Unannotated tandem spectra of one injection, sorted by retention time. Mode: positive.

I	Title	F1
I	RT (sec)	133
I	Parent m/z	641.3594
#m/z;Int.
641.358;100.0
111.091;42.4
301.138;11.4
624.364;5.8
624.286;5.2
597.296;3.4
555.272;3.3
623.499;2.3
581.100;2.2
302.171;1.6
581.252;1.1

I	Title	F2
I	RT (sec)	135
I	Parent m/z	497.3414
#m/z;Int.
497.343;100.0
377.196;63.3
437.214;27.2
456.252;6.5
437.126;5.0
437.260;4.2
377.126;2.9
184.067;2.6
399.305;2.0
352.241;1.9
377.228;1.9
180.972;1.7
453.230;1.6
437.148;1.3

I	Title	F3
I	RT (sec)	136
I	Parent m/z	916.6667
#m/z;Int.
386.400;100.0
916.672;18.2
856.609;2.4
856.660;2.2

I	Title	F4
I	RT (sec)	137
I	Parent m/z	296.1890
#m/z;Int.
149.023;100.0
279.159;19.5
205.086;16.8
121.029;2.4

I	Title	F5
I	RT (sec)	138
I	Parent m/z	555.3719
#m/z;Int.
555.375;100.0
434.312;27.8
122.071;20.5
126.036;2.0
454.170;1.0
497.297;0.8

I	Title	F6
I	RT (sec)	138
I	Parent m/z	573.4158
#m/z;Int.
573.415;100.0
453.191;19.4
261.046;7.3
317.188;6.4
513.210;3.9
556.326;2.9
532.173;2.6
317.173;2.4
432.319;2.1
426.336;2.0
513.239;1.7
513.253;1.1
453.166;1.1
453.217;1.1
122.083;0.8
256.956;0.8
235.065;0.8
217.060;0.7

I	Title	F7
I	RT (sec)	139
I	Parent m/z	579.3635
#m/z;Int.
301.140;100.0
579.362;24.5
301.211;20.8
301.300;4.1
300.287;3.5
295.198;2.4

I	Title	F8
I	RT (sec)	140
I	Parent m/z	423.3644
#m/z;Int.
423.365;100.0
405.346;20.6
121.111;7.5
405.221;6.1
319.208;5.4
191.175;5.2
243.199;4.7
405.365;4.6
213.154;4.4
377.314;4.4
362.996;4.3
352.263;4.3
193.159;4.2
229.200;3.4
123.117;3.4
187.148;3.1
59.062;2.9
149.019;2.8
231.218;2.3
159.113;1.9
363.195;1.4
135.116;1.3

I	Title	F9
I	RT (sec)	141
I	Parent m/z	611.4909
#m/z;Int.
524.371;100.0
295.193;44.7
551.295;25.0
551.426;22.9
551.451;21.3
551.169;20.2
333.162;11.6
593.391;11.0
355.222;10.7
219.175;8.0
184.074;8.0
551.402;8.0
506.366;7.6
551.230;6.9
593.468;6.6
355.207;5.1
583.343;4.9
562.302;4.8
205.078;3.9
356.070;3.8
333.229;3.7
333.294;3.7

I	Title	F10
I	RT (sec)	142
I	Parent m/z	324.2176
#m/z;Int.
324.218;100.0
149.023;56.8
279.158;51.2
205.087;23.0
223.104;15.4
307.264;10.5
289.247;10.4
289.181;6.2
279.088;6.1
153.096;5.0
307.245;4.3
289.158;4.2
139.076;3.8
115.080;3.5
282.999;2.7
113.055;2.6
241.981;2.5
237.182;2.5
289.200;2.1
70.065;2.0
57.071;1.8
289.215;1.4

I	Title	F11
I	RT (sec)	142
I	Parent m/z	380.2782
#m/z;Int.
102.128;100.0
380.281;29.8
251.049;14.7
149.020;10.1
279.222;9.7
363.245;9.0
363.164;6.9
363.315;6.5
205.089;6.1
233.082;5.2
60.085;3.5
363.292;3.3
345.172;3.2
345.276;3.2
320.064;3.1
279.157;2.9
88.114;2.8
339.281;2.4
250.085;2.0

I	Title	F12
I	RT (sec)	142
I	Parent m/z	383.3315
#m/z;Int.
383.331;100.0
301.141;27.8
119.084;5.0
365.321;3.4
157.105;1.7
301.214;1.5
147.110;0.9
324.317;0.9
366.379;0.7
199.149;0.7
163.152;0.6
270.217;0.6
135.116;0.6

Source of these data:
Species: Homo sapiens
Study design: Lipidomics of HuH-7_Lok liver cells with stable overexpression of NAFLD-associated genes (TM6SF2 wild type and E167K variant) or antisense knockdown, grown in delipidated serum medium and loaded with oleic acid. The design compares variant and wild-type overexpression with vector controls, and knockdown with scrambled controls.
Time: 24 hours
Treatment: BSA-oleic acid
Dose: 200 uM
Medium: delipidated serum DMEM
Strain: HuH-7_Lok
Material: cells
Genotype: empty vector
Method: positive mode QTOF
Dataset: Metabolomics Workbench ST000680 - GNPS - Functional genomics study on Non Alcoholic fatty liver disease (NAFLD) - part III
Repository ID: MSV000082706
